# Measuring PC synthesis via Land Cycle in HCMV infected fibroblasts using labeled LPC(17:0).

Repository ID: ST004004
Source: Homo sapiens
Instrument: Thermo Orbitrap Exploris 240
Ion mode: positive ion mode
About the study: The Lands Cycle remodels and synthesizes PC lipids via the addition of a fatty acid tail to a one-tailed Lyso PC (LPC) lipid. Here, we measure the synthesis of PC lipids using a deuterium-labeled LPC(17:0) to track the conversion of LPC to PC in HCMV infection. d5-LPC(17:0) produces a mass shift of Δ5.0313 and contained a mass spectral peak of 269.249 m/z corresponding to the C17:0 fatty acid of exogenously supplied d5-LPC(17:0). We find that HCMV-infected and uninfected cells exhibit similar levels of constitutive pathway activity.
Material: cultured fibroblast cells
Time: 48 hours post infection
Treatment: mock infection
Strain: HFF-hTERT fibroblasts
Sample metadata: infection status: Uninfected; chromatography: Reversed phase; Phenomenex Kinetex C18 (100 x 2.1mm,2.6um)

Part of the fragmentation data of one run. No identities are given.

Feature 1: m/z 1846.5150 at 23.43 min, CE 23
m/z          Abundance
162.2937     60
181.1512     59
202.0659     100
212.5642     64
231.1129     53
296.2701     65
320.2531     62
331.5467     62
471.5321     62
489.0760     62
535.2357     55
597.5405     66
952.5812     61
1302.4990    74

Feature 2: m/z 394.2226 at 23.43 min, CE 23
m/z          Abundance
228.9707     100
261.9998     61
286.0648     65

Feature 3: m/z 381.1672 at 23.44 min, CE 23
m/z          Abundance
111.0750     6
126.1151     6
139.0262     5
144.9348     5
152.8096     6
228.9679     12
360.3613     6
381.1668     100

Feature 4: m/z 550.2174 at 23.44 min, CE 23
m/z          Abundance
202.0891     100
228.9597     76
228.9714     61

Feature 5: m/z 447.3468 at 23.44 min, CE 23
m/z          Abundance
57.0427      56
151.9824     49
152.1327     59
158.8418     52
174.9664     62
202.0891     100
280.1595     53
429.1463     62

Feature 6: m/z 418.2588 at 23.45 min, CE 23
m/z          Abundance
76.9655      48
88.9782      53
103.0077     52
228.9655     100
232.0184     48
257.8806     54

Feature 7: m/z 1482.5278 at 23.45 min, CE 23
m/z          Abundance
202.0658     100
240.1131     77
258.8110     68
499.3339     81
660.5053     72
1089.5278    95

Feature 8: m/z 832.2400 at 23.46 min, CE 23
m/z          Abundance
221.0845     11
228.9654     13
239.0958     12
253.7244     9
254.7306     8
281.0510     10
299.0622     23
337.8995     9
355.0698     100
359.0294     8
415.0375     15
429.0899     12
441.2172     8
463.4020     7
581.5414     9
604.8560     8

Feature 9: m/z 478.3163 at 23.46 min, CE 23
m/z          Abundance
110.0378     50
129.9735     47
202.0890     100
242.0249     50
263.2471     57
280.0411     60
345.2623     53
449.8219     69

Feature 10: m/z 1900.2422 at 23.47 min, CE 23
m/z          Abundance
163.0119     66
179.8131     62
202.0663     52
202.0888     100
226.9552     64
347.3427     75
364.4439     63
739.3208     79
931.6152     69
1350.8768    75
1381.6115    71

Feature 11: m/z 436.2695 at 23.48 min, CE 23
m/z          Abundance
84.0723      76
97.9331      82
183.7776     85
228.9651     100
283.3244     82
315.0100     75
342.1534     91

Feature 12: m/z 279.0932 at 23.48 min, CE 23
m/z          Abundance
108.1098     6
173.0683     4
228.9630     9
256.8800     4
279.0931     100

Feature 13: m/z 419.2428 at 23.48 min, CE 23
m/z          Abundance
52.0328      76
52.9420      82
228.9696     100
247.0725     73

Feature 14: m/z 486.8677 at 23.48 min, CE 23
m/z          Abundance
70.0971      100
101.9719     76
195.7702     81
242.1103     80
265.3135     81
335.2149     77
419.9035     83

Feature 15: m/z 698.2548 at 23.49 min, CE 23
m/z          Abundance
91.8775      58
202.0890     100
203.2599     56
228.9713     83
239.0952     65
295.1031     71

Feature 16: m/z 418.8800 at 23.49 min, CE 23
m/z          Abundance
72.0212      52
90.0565      45
159.8841     46
162.1962     49
185.9061     43
228.9640     100

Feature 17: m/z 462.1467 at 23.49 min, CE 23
m/z          Abundance
52.9287      55
61.9679      49
104.1176     52
202.0891     100
228.9636     92

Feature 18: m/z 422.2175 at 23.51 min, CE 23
m/z          Abundance
58.9132      59
115.1577     75
119.0310     67
167.9715     64
228.9602     100
228.9717     77
260.2859     72
369.2875     63
394.0246     61

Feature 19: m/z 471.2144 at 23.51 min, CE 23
m/z          Abundance
69.9114      18
122.8882     19
129.1052     20
339.9048     26
445.2435     18
471.2143     100

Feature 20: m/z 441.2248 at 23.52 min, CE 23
m/z          Abundance
116.9434     3
194.9355     3
228.9621     6
231.2664     3
441.2242     100

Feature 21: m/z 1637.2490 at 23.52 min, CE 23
m/z          Abundance
159.3174     76
163.3272     72
178.8056     88
186.8485     73
398.0644     74
435.3776     79
593.3565     77
771.3396     100
1299.8945    87
1610.0359    97

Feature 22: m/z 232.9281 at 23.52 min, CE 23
m/z          Abundance
103.9851     100

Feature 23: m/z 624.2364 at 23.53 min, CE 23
m/z          Abundance
125.9998     86
146.0049     89
155.0145     100
169.8130     99
191.0518     99
207.9311     99
282.8069     100
383.1092     85
497.8900     89
570.8671     100

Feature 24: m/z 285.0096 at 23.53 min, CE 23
m/z          Abundance
66.0910      11
228.9657     100

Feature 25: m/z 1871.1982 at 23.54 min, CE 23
m/z          Abundance
225.9237     81
282.4953     85
299.4424     72
321.9910     95
440.8594     74
482.1080     71
563.5345     68
644.8268     79
1180.6381    87
1764.7346    100

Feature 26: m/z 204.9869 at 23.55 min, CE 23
m/z          Abundance
51.9092      11
64.9337      10
77.9650      11
204.9868     100

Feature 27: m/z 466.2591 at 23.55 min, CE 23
m/z          Abundance
75.0123      87
82.8972      81
90.9313      84
228.9634     80
299.0657     100
381.1010     77

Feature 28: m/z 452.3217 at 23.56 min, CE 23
m/z          Abundance
63.0494      20
119.1093     26
202.0779     100
265.0862     27
355.8292     21

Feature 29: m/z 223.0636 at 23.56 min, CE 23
m/z          Abundance
81.0640      19
99.9579      15
202.0781     100
202.1727     17
220.9618     16
223.0641     98

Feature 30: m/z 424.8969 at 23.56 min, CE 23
m/z          Abundance
53.9024      15
61.0238      14
72.0979      18
73.0492      15
88.9943      15
100.8615     17
100.9516     14
141.0095     15
150.9059     16
191.0061     17
202.0777     100
228.9617     20
308.9053     19
356.8488     19
374.8966     16
